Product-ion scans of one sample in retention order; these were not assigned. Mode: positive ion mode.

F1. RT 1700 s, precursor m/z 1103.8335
n;m/z;Int.
1;921.9195;41
2;922.9243;33
3;939.8174;487
4;940.8607;269
5;941.8641;999
6;942.9090;532

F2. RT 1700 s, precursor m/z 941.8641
n;m/z;Int.
1;841.8280;31
2;843.9272;68
3;923.8135;92
4;924.8872;47
5;939.9014;999

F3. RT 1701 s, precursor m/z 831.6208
n;m/z;Int.
1;219.1937;111
2;221.2016;333
3;223.1977;191
4;265.2396;490
5;285.2844;961
6;309.2217;604
7;327.3517;152
8;329.2419;999
9;330.2978;220
10;353.2158;593
11;373.1476;135
12;397.4117;478
13;441.3826;471
14;461.3499;143
15;479.4672;146
16;485.2746;351
17;505.3104;228
18;523.4914;131
19;529.2213;260
20;547.3834;115
21;549.1996;139
22;567.5633;179
23;573.3619;164
24;593.2136;132
25;611.5267;133
26;617.4518;113
27;635.5867;800
28;636.5723;228
29;655.6649;108
30;699.5653;203
31;725.8047;169
32;743.6387;572
33;744.7193;185
34;787.5839;735
35;812.8505;108
36;813.7155;114

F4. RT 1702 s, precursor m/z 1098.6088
n;m/z;Int.
1;357.2970;47
2;371.2412;48
3;385.4305;66
4;399.4351;40
5;425.3286;50
6;449.6750;44
7;453.3445;48
8;493.4769;40
9;545.5637;43
10;561.5013;36
11;563.5719;41
12;577.6381;40
13;589.5685;36
14;613.6175;41
15;615.6297;35
16;629.5659;56
17;645.6340;36
18;657.7568;37
19;699.7692;46
20;713.6511;54
21;725.5393;62
22;767.6989;48
23;793.6481;58
24;819.8662;103
25;821.8399;43
26;835.6938;90
27;836.8679;38
28;917.8008;999
29;918.8323;542
30;919.8002;595
31;1007.8745;39
32;1025.8571;45
33;1079.8123;93
34;1080.8879;61
35;1081.8381;49
36;1095.9705;40

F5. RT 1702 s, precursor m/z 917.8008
n;m/z;Int.
1;217.2515;184
2;329.3998;190
3;397.2917;173
4;409.4833;181
5;423.2060;373
6;453.4659;189
7;493.4455;220
8;495.5028;252
9;503.5559;286
10;505.6746;233
11;515.9662;224
12;517.8258;164
13;521.6032;245
14;545.6697;310
15;547.5234;164
16;561.5511;169
17;587.7523;184
18;599.8276;210
19;603.7252;205
20;611.8631;189
21;617.6011;193
22;625.7625;217
23;627.6580;204
24;629.7968;327
25;655.7853;191
26;669.6246;288
27;671.4703;242
28;681.6524;447
29;767.8896;216
30;807.8000;214
31;809.7911;225
32;819.9953;999
33;821.0527;376
34;821.7174;486
35;833.8215;245
36;835.6082;221

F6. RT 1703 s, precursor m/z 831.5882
n;m/z;Int.
1;177.1855;377
2;221.1835;385
3;265.2260;360
4;267.3317;144
5;285.3005;799
6;309.2855;657
7;329.2646;999
8;353.2746;612
9;373.2056;142
10;397.4174;451
11;399.4014;122
12;441.2959;448
13;461.2501;152
14;479.4053;134
15;485.4329;404
16;504.9984;133
17;523.3699;216
18;547.4583;141
19;567.6304;272
20;573.5316;129
21;591.3018;137
22;593.4733;115
23;611.5118;160
24;617.4113;220
25;635.4836;800
26;636.4543;193
27;655.4501;180
28;681.4658;134
29;699.5142;324
30;700.6161;140
31;725.3375;212
32;743.5667;734
33;744.5183;157
34;787.6080;710
35;788.6000;269
36;813.7026;193

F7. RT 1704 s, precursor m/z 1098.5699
n;m/z;Int.
1;357.4158;31
2;385.2161;48
3;425.3748;54
4;493.5877;33
5;517.6928;34
6;521.5932;31
7;545.7222;40
8;587.4915;36
9;589.5993;54
10;599.6281;32
11;603.6692;39
12;613.5975;40
13;657.7928;34
14;699.8290;33
15;725.7429;41
16;767.6823;43
17;820.0045;54
18;820.9546;31
19;821.9388;42
20;835.7582;63
21;836.7870;36
22;917.9008;999
23;918.8405;463
24;919.9228;319
25;1079.2798;37
26;1080.0016;59
27;1080.8809;62
28;1081.8860;48
29;1095.8352;48

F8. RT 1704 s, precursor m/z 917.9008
n;m/z;Int.
1;203.0862;202
2;231.2930;303
3;285.2693;209
4;353.4271;292
5;357.3113;207
6;383.4595;253
7;397.4226;264
8;461.5488;272
9;489.5115;283
10;517.3983;340
11;519.5791;235
12;531.5618;276
13;559.8311;318
14;573.4866;204
15;575.6167;231
16;585.7281;253
17;587.8459;299
18;599.7471;365
19;613.6928;364
20;641.9099;227
21;643.6445;208
22;655.7391;318
23;681.7700;212
24;695.9697;363
25;697.3795;221
26;725.6923;234
27;737.7665;263
28;738.5676;276
29;779.6675;216
30;795.7286;235
31;807.6616;331
32;819.9393;999
33;821.0403;455
34;821.8936;390
35;835.9606;202
36;861.7702;275

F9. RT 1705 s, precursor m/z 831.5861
n;m/z;Int.
1;177.1819;417
2;221.2593;290
3;223.2364;81
4;265.2496;410
5;267.2949;106
6;285.3237;487
7;309.2889;595
8;329.3253;655
9;353.3424;453
10;373.3843;105
11;397.2646;351
12;441.3506;341
13;461.3706;150
14;479.4742;122
15;485.4282;185
16;486.2763;80
17;523.3926;128
18;529.2845;118
19;547.4894;128
20;549.4061;157
21;557.5770;78
22;567.6047;154
23;573.5281;159
24;591.5087;84
25;593.5738;91
26;611.5867;185
27;635.3926;999
28;636.5407;221
29;637.5993;77
30;655.6218;116
31;699.5966;156
32;725.3129;85
33;743.7266;588
34;744.6678;161
35;787.6638;673
36;788.7512;147

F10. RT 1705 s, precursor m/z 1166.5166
n;m/z;Int.
1;357.2889;49
2;425.3696;39
3;453.3472;54
4;493.4249;46
5;517.5831;38
6;613.6727;51
7;657.6562;39
8;671.6208;40
9;681.9963;40
10;699.7758;42
11;723.7699;40
12;725.4948;46
13;756.7933;60
14;757.7943;69
15;793.7969;42
16;835.6840;56
17;887.8849;69
18;889.1996;52
19;889.9249;39
20;903.8277;78
21;985.9189;999
22;986.9746;565
23;987.9070;171
24;1051.3641;41
25;1052.1504;67
26;1058.0342;61
27;1059.1228;59
28;1075.9807;61
29;1077.1450;77
30;1093.8497;68
31;1094.9634;67
32;1147.4761;85
33;1148.1931;331
34;1149.0142;163
35;1149.9784;80
36;1163.9755;41

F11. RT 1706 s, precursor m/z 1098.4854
n;m/z;Int.
1;357.3668;34
2;425.4060;41
3;453.2778;40
4;477.7528;31
5;517.4130;36
6;519.4830;32
7;521.6376;35
8;603.6188;31
9;613.6896;43
10;655.7414;32
11;657.7598;48
12;697.8206;31
13;725.6938;34
14;793.7205;37
15;819.8759;81
16;820.9709;31
17;821.6878;31
18;835.9219;43
19;836.8394;34
20;917.8528;999
21;918.8152;494
22;919.8804;235
23;1078.7834;30
24;1079.8389;105
25;1080.8168;57
26;1095.9617;54

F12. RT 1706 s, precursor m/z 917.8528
n;m/z;Int.
1;255.2501;173
2;273.3238;184
3;371.2696;190
4;383.3708;223
5;397.4762;496
6;421.6511;279
7;439.4648;184
8;449.5379;322
9;451.2920;267
10;453.3627;195
11;465.4603;185
12;495.4750;212
13;501.6962;176
14;517.7444;257
15;519.9294;162
16;563.7098;208
17;571.8112;178
18;587.4622;298
19;613.7451;651
20;615.7438;260
21;617.4094;252
22;629.4424;206
23;631.2377;167
24;671.8246;243
25;681.8345;372
26;737.4857;274
27;749.6157;196
28;767.6635;528
29;793.6095;265
30;807.7203;330
31;819.9847;999
32;820.9228;201
33;821.8830;419
34;835.8083;234
35;861.9550;218
36;917.8657;207

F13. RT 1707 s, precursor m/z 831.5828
n;m/z;Int.
1;177.2201;523
2;221.1682;371
3;265.1841;608
4;285.2995;861
5;309.1692;684
6;329.2458;970
7;330.3036;148
8;353.3120;494
9;354.3311;117
10;397.3853;411
11;398.2740;134
12;417.2230;166
13;441.3851;617
14;479.4731;165
15;485.3730;296
16;486.3307;99
17;523.5353;245
18;529.3948;285
19;547.4059;174
20;549.2141;167
21;567.4007;99
22;568.4376;84
23;593.2458;108
24;611.5132;173
25;635.4069;999
26;636.5255;180
27;655.5563;215
28;699.6676;273
29;725.3268;257
30;743.5839;690
31;744.6697;131
32;769.4468;97
33;787.6006;757
34;788.6646;312
35;813.0097;115
36;813.6313;128

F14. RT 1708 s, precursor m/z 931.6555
n;m/z;Int.
1;223.0666;103
2;265.2252;460
3;267.2408;102
4;309.3071;549
5;311.3055;110
6;341.2463;749
7;342.3447;147
8;353.1869;455
9;354.2763;113
10;385.2521;999
11;386.2468;108
12;397.4012;270
13;429.2274;100
14;441.3369;306
15;485.3308;281
16;517.4381;119
17;529.3591;266
18;561.3561;139
19;573.4418;263
20;579.6537;100
21;591.5067;152
22;605.4280;149
23;617.3897;167
24;623.4501;145
25;667.5330;215
26;679.4970;697
27;680.5438;211
28;693.3915;120
29;711.6531;247
30;799.7709;187
31;825.5995;150
32;843.6790;606
33;844.7513;94
34;887.5018;456
35;888.6652;157
36;911.6473;114

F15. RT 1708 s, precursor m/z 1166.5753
n;m/z;Int.
1;371.3244;35
2;385.3469;52
3;449.4495;38
4;493.3264;39
5;495.4944;40
6;517.5605;37
7;613.7244;40
8;627.6790;35
9;657.6243;43
10;681.7676;48
11;723.8755;49
12;756.8636;67
13;757.9163;80
14;781.8810;44
15;793.8157;42
16;861.8378;37
17;887.8646;89
18;888.9457;38
19;889.9522;47
20;903.8340;53
21;985.8636;999
22;986.9066;491
23;987.9995;149
24;1051.9698;57
25;1057.9836;70
26;1058.9973;54
27;1075.8782;78
28;1077.0084;60
29;1093.9609;54
30;1094.9095;62
31;1095.9558;35
32;1112.1421;35
33;1147.7853;396
34;1148.9816;153
35;1150.0270;51
36;1164.0905;41

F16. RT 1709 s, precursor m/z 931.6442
n;m/z;Int.
1;221.2001;340
2;265.2044;639
3;267.2164;96
4;309.3052;836
5;310.3724;110
6;311.2776;146
7;337.3879;112
8;341.2817;844
9;342.3723;221
10;353.2582;764
11;385.3553;999
12;386.4551;204
13;397.2614;381
14;429.0064;122
15;441.3842;794
16;485.3858;397
17;529.4384;338
18;535.5054;99
19;561.2703;122
20;573.4547;257
21;574.4722;104
22;579.4665;109
23;591.5530;205
24;617.3375;234
25;623.4234;270
26;678.9491;125
27;679.6205;988
28;680.4970;242
29;711.5591;179
30;756.7757;103
31;799.5641;283
32;825.8969;158
33;843.5091;555
34;887.6906;564
35;888.7079;298
36;912.5789;100

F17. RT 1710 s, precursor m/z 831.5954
n;m/z;Int.
1;219.2199;109
2;221.1663;455
3;223.2016;206
4;249.2827;148
5;255.3162;109
6;265.1490;782
7;267.3032;211
8;285.2758;962
9;309.2605;795
10;311.2521;144
11;329.1465;999
12;330.2867;144
13;353.2599;763
14;397.3593;651
15;441.4280;569
16;479.4960;131
17;485.4152;586
18;523.5487;242
19;529.4327;321
20;547.5970;145
21;549.3330;124
22;550.4168;114
23;567.3898;167
24;573.4083;132
25;593.1509;161
26;611.5256;240
27;617.4265;168
28;635.5872;971
29;636.4554;333
30;655.6818;107
31;699.5890;297
32;743.5925;820
33;744.6538;145
34;787.5267;678
35;788.6726;269
36;813.4741;297

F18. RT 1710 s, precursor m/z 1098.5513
n;m/z;Int.
1;357.2172;33
2;371.3611;33
3;385.4760;63
4;397.4576;34
5;425.3939;48
6;427.4655;32
7;453.5497;57
8;493.4982;32
9;517.6236;36
10;521.5029;33
11;545.5926;37
12;561.6280;34
13;589.7158;32
14;629.5952;32
15;657.7045;33
16;699.8137;34
17;713.4801;49
18;725.6479;56
19;793.8819;33
20;819.9031;92
21;820.9854;54
22;821.7422;46
23;835.8444;70
24;917.9080;999
25;918.8521;466
26;919.8125;332
27;989.9311;37
28;1074.3993;30
29;1079.9241;110
30;1081.0135;78
31;1082.0652;53
32;1095.8027;43
33;1096.9460;38

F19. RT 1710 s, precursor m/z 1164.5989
n;m/z;Int.
1;371.4265;30
2;613.7161;36
3;749.8106;36
4;755.7963;999
5;756.7971;411
6;757.8712;103
7;781.7659;30
8;885.9489;106
9;886.9139;38
10;887.9302;35
11;889.8043;51
12;985.8470;541
13;1049.5757;121
14;1050.2854;272
15;1051.1338;142
16;1052.0444;35
17;1057.9147;57
18;1093.3177;45
19;1094.2991;34
20;1112.0569;45
21;1144.2571;56
22;1145.2770;36
23;1146.3700;41
24;1147.8854;220
25;1161.9324;70

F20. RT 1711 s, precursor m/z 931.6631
n;m/z;Int.
1;205.2567;114
2;221.1985;387
3;265.1853;503
4;309.2668;480
5;311.2857;151
6;341.2709;947
7;353.3352;444
8;385.4468;999
9;397.3044;559
10;398.3992;107
11;399.3287;128
12;429.2070;123
13;441.3934;485
14;485.1874;454
15;529.2997;269
16;561.2743;148
17;573.3187;203
18;579.6716;289
19;591.4157;235
20;617.3063;105
21;623.6710;203
22;667.6614;245
23;679.5137;900
24;680.6147;318
25;693.4997;166
26;711.5239;236
27;737.4220;138
28;755.6594;117
29;781.4311;208
30;799.5441;297
31;825.7261;110
32;843.6096;845
33;844.7193;206
34;887.6878;649
35;888.7632;257
36;913.5855;153

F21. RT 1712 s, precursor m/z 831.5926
n;m/z;Int.
1;177.2059;312
2;205.2060;94
3;221.1436;388
4;223.2621;109
5;265.1883;464
6;285.2926;691
7;309.2358;445
8;329.1808;721
9;330.1901;135
10;353.3427;340
11;397.3698;432
12;417.2542;80
13;441.3417;366
14;461.1046;80
15;479.5780;79
16;485.3293;185
17;523.4938;169
18;529.4016;225
19;547.4944;106
20;567.6389;152
21;573.4930;89
22;591.4765;141
23;592.8751;104
24;611.4672;125
25;617.4774;170
26;635.4477;999
27;636.5046;244
28;637.5024;131
29;699.6221;240
30;700.6982;107
31;725.4449;110
32;743.5294;547
33;744.6033;180
34;787.5272;459
35;788.6513;133
36;813.2524;190

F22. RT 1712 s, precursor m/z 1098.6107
n;m/z;Int.
1;371.3630;33
2;385.4493;42
3;399.2989;33
4;425.4249;52
5;465.5575;32
6;467.4147;35
7;493.5037;30
8;517.6135;36
9;519.5374;31
10;535.5264;33
11;561.4291;41
12;577.5877;36
13;589.4717;37
14;613.6343;53
15;615.6485;40
16;657.7407;52
17;699.7863;40
18;739.6469;46
19;767.6744;31
20;819.1109;36
21;819.8672;112
22;820.9510;52
23;821.8745;34
24;823.7628;34
25;835.7852;60
26;917.8751;999
27;918.9238;541
28;919.8415;449
29;1007.8677;31
30;1079.1462;66
31;1080.0089;91
32;1080.8417;62
33;1082.0087;88
34;1095.8503;67
35;1096.9017;34

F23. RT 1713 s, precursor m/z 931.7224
n;m/z;Int.
1;221.2368;295
2;223.2665;93
3;265.2081;396
4;267.2777;122
5;309.1900;420
6;341.4019;705
7;342.3376;110
8;353.2737;490
9;355.3878;101
10;385.3751;999
11;386.3989;237
12;397.3583;499
13;428.8322;93
14;441.3742;523
15;485.3662;322
16;486.2534;98
17;529.3404;446
18;530.3734;98
19;561.1880;118
20;573.4316;103
21;579.4300;108
22;605.3641;92
23;617.5528;141
24;623.5729;104
25;661.5110;150
26;667.5906;245
27;679.5888;677
28;680.5556;156
29;693.4809;213
30;755.5598;108
31;799.6808;240
32;843.6047;412
33;844.7253;144
34;887.7514;816
35;888.7831;207
36;913.3644;94

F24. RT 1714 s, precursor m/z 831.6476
n;m/z;Int.
1;177.1972;507
2;221.1850;466
3;223.2456;117
4;265.1592;366
5;285.3568;852
6;309.2737;658
7;311.2719;127
8;329.1807;938
9;353.4238;553
10;397.3690;300
11;399.1964;121
12;441.2657;480
13;461.1733;140
14;479.5228;139
15;485.3361;336
16;504.9562;176
17;523.2521;150
18;529.3397;234
19;530.3941;142
20;547.5394;148
21;567.5364;185
22;573.3558;317
23;593.2691;141
24;611.5535;345
25;617.4420;142
26;635.3996;999
27;636.6064;325
28;637.4341;159
29;655.6784;192
30;699.5024;298
31;725.1599;140
32;743.5607;603
33;744.5649;162
34;787.5625;725
35;788.6382;151
36;813.7405;174

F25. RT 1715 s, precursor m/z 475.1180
n;m/z;Int.
1;133.1308;65
2;177.1836;54
3;207.7738;46
4;221.2377;114
5;243.2911;115
6;251.8231;81
7;265.0849;47
8;287.2477;34
9;333.7028;38
10;340.4001;999
11;341.4065;62
12;348.9351;344
13;355.9572;52
14;377.7307;49
15;385.3329;56
16;453.0282;32
17;459.3427;113
18;466.3413;227
19;467.0223;53

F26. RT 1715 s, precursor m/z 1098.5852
n;m/z;Int.
1;357.3358;37
2;371.2975;46
3;397.4596;50
4;453.4938;36
5;464.9930;43
6;477.5267;39
7;493.4491;44
8;519.6231;52
9;521.5924;36
10;561.5916;38
11;587.6412;73
12;589.4488;56
13;613.8113;61
14;629.6011;49
15;657.7130;48
16;671.5764;45
17;683.8332;39
18;725.6903;70
19;739.4720;49
20;767.7051;40
21;819.9108;85
22;821.0331;55
23;821.8643;43
24;835.7809;74
25;837.7596;44
26;917.8701;999
27;918.9453;546
28;919.8574;779
29;1009.9047;40
30;1027.6091;82
31;1078.9653;84
32;1079.9077;140
33;1080.9202;76
34;1081.8964;180
35;1096.0813;80
36;1096.9325;72

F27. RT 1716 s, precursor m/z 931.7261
n;m/z;Int.
1;221.2110;340
2;265.2634;465
3;297.3608;98
4;309.3073;604
5;310.3302;124
6;311.3894;121
7;341.3263;660
8;353.3198;620
9;385.3501;777
10;386.3639;149
11;397.2106;590
12;429.0710;117
13;441.3602;300
14;443.3813;180
15;485.3829;432
16;529.3466;277
17;561.3849;103
18;573.1837;156
19;579.4786;106
20;591.4772;111
21;605.3468;99
22;617.3770;140
23;623.6214;208
24;661.5677;166
25;667.6782;118
26;679.5220;999
27;680.6301;156
28;693.4326;96
29;737.5359;136
30;799.5594;151
31;825.5231;103
32;843.7218;485
33;844.6919;168
34;887.6729;584
35;888.7344;156
36;912.8345;96

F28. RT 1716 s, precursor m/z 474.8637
n;m/z;Int.
1;133.0889;63
2;177.2076;54
3;221.2270;106
4;229.7885;63
5;243.2864;152
6;251.7392;49
7;265.1548;47
8;273.9209;39
9;287.2781;34
10;296.1202;32
11;333.7225;39
12;340.4199;999
13;348.9116;363
14;355.9544;46
15;377.8202;35
16;385.4312;50
17;415.3646;33
18;453.2032;33
19;459.3224;100
20;466.4652;240

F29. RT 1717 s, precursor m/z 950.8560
n;m/z;Int.
1;265.2855;38
2;309.3555;43
3;341.3451;50
4;353.2890;35
5;385.2750;53
6;397.3038;34
7;441.2557;32
8;679.4158;38
9;931.7263;999
10;932.7236;481
11;933.6597;130

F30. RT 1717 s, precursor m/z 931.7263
n;m/z;Int.
1;221.1388;259
2;265.1565;479
3;297.3455;203
4;309.2117;542
5;341.2719;901
6;342.2713;178
7;353.2772;395
8;355.3219;106
9;384.6876;117
10;385.4058;997
11;386.3318;119
12;397.3834;281
13;429.1226;156
14;441.4340;331
15;485.4470;372
16;517.3400;119
17;529.3123;204
18;561.3297;115
19;573.2590;252
20;579.4844;111
21;591.5664;114
22;605.2810;123
23;617.5716;136
24;623.5414;134
25;649.5051;215
26;667.6190;161
27;679.5856;999
28;680.5167;246
29;693.4944;135
30;711.8025;195
31;755.5849;149
32;799.5982;196
33;843.7350;665
34;844.6513;304
35;887.7014;636
36;888.6929;305

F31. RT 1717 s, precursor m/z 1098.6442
n;m/z;Int.
1;357.3566;49
2;397.2952;59
3;425.4288;49
4;451.4904;62
5;453.4578;50
6;493.5572;66
7;495.4855;48
8;509.5778;46
9;521.4550;90
10;545.6788;45
11;577.4303;58
12;587.7270;53
13;589.4074;66
14;615.7228;63
15;629.5298;76
16;631.3752;44
17;657.6243;67
18;671.5219;53
19;699.7419;73
20;726.0061;52
21;819.7924;138
22;821.1002;62
23;835.7990;67
24;837.8496;67
25;917.8643;761
26;919.0340;709
27;919.9451;999
28;991.9311;50
29;1009.8496;121
30;1066.1234;50
31;1078.8292;47
32;1079.8893;93
33;1080.9719;82
34;1081.8068;304
35;1096.0573;112
36;1096.8994;100

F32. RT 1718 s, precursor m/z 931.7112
n;m/z;Int.
1;221.2651;323
2;265.2198;513
3;267.3089;161
4;297.2872;129
5;309.2162;505
6;311.3281;150
7;341.2906;735
8;353.2455;539
9;355.4402;96
10;385.3361;688
11;386.3276;150
12;397.2972;490
13;441.3632;480
14;485.4769;405
15;529.4231;211
16;561.5126;136
17;573.4355;277
18;579.4821;126
19;617.3531;155
20;623.6389;116
21;649.5101;200
22;667.5198;143
23;679.5900;999
24;680.5034;139
25;693.6746;93
26;711.6896;167
27;737.4897;140
28;756.6725;100
29;781.5478;117
30;799.3787;179
31;825.2529;121
32;843.6258;479
33;844.7359;234
34;887.6751;532
35;888.6495;190
36;913.1953;109

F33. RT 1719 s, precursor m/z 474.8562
n;m/z;Int.
1;133.1396;65
2;177.0903;57
3;207.7715;49
4;221.1544;94
5;229.8477;63
6;243.2452;138
7;251.7360;84
8;265.2217;47
9;287.1226;31
10;295.7206;32
11;333.7986;55
12;340.4119;999
13;341.3702;109
14;348.9055;355
15;355.7706;50
16;377.9746;49
17;385.2530;64
18;431.1009;39
19;453.0692;41
20;459.4012;124
21;466.5230;215

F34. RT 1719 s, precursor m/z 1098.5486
n;m/z;Int.
1;385.3727;52
2;425.3851;38
3;453.5365;42
4;493.5374;42
5;519.6682;46
6;521.6165;32
7;589.7272;31
8;699.8048;33
9;713.7311;57
10;725.8174;58
11;819.9601;73
12;821.0146;31
13;821.8829;48
14;917.8071;545
15;918.8517;319
16;919.8784;999
17;992.0132;31
18;1009.8742;42
19;1027.8745;45
20;1045.9851;43
21;1078.7103;49
22;1079.8341;120
23;1080.9772;44
24;1081.9563;211
25;1095.8594;86
26;1096.8754;62

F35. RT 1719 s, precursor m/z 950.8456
n;m/z;Int.
1;265.2333;40
2;309.2533;45
3;341.3364;46
4;353.2650;42
5;385.3234;63
6;397.3233;33
7;441.3693;44
8;679.5098;36
9;931.6231;999
10;932.7012;513
11;933.7234;153
12;934.7786;37

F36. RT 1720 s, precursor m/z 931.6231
n;m/z;Int.
1;221.1713;221
2;223.1872;154
3;265.2437;466
4;297.3481;251
5;309.2344;605
6;311.2128;168
7;341.2562;899
8;353.2567;519
9;385.2429;791
10;386.2402;225
11;397.2707;308
12;441.2631;395
13;442.4102;104
14;485.4172;298
15;517.4066;132
16;529.4738;290
17;573.5215;265
18;579.4376;124
19;605.5241;109
20;617.5420;163
21;623.5897;234
22;661.5008;107
23;667.5384;140
24;668.4537;123
25;679.3887;999
26;680.3402;197
27;693.3062;113
28;711.6039;160
29;755.6944;245
30;799.7525;244
31;825.7601;135
32;843.5104;514
33;844.6255;294
34;887.6807;576
35;888.6560;154
36;913.6321;133

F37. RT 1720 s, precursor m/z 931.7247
n;m/z;Int.
1;221.2410;417
2;223.2332;154
3;265.2514;599
4;309.2864;740
5;341.2725;832
6;342.3225;110
7;353.3433;533
8;384.6893;110
9;385.3370;737
10;386.4421;131
11;397.3082;530
12;441.2728;374
13;443.3467;110
14;485.3444;336
15;486.4693;128
16;517.2366;117
17;529.4026;366
18;535.6639;182
19;573.5209;178
20;591.5402;145
21;617.3837;149
22;623.4261;201
23;667.3513;186
24;668.1777;178
25;679.4348;999
26;680.4053;257
27;693.3030;205
28;711.6708;119
29;755.7315;195
30;799.6234;139
31;800.7194;110
32;825.3597;123
33;843.6011;820
34;887.5435;583
35;888.6003;355
36;913.2868;111

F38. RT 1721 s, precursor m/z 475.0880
n;m/z;Int.
1;221.2498;334
2;229.7578;183
3;243.2405;403
4;251.8093;288
5;265.1039;181
6;287.2016;115
7;295.8650;87
8;297.2392;31
9;309.1400;67
10;331.1755;48
11;333.8509;166
12;341.3705;279
13;342.3431;48
14;348.9482;999
15;349.9185;32
16;353.3393;65
17;355.8424;132
18;377.1018;37
19;377.7337;119
20;385.3186;194
21;386.3868;34
22;397.2696;49
23;415.4471;60
24;430.9147;72
25;432.2735;54
26;453.2080;106
27;459.3088;360
28;460.4998;51
29;466.4937;758

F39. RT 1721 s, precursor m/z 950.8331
n;m/z;Int.
1;265.1950;37
2;309.2793;46
3;341.2278;39
4;353.2560;40
5;385.3028;53
6;397.3964;31
7;679.5789;40
8;931.6599;999
9;932.6865;457
10;933.7401;155

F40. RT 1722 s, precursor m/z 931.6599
n;m/z;Int.
1;219.0838;137
2;221.2527;350
3;265.1894;608
4;297.3640;132
5;309.2944;570
6;311.3544;161
7;341.2324;670
8;353.2639;638
9;385.3229;999
10;386.4391;96
11;397.2542;597
12;441.3255;469
13;485.4260;300
14;517.4373;79
15;529.3834;301
16;573.4341;290
17;591.4459;131
18;617.3242;146
19;623.4379;263
20;624.6179;97
21;635.6096;105
22;661.5748;162
23;667.6456;148
24;679.4637;657
25;680.5692;173
26;693.5447;148
27;711.6843;176
28;737.4212;109
29;755.6070;122
30;756.8544;115
31;800.5206;90
32;825.4771;238
33;843.5880;626
34;844.6919;329
35;887.6640;444
36;888.6848;262

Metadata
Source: Halalkaliarchaeum desulfuricum
Instrument: LTQ XL
Sample: material: archaeal biomass lipid extract; setting: hypersaline lake isolate
Data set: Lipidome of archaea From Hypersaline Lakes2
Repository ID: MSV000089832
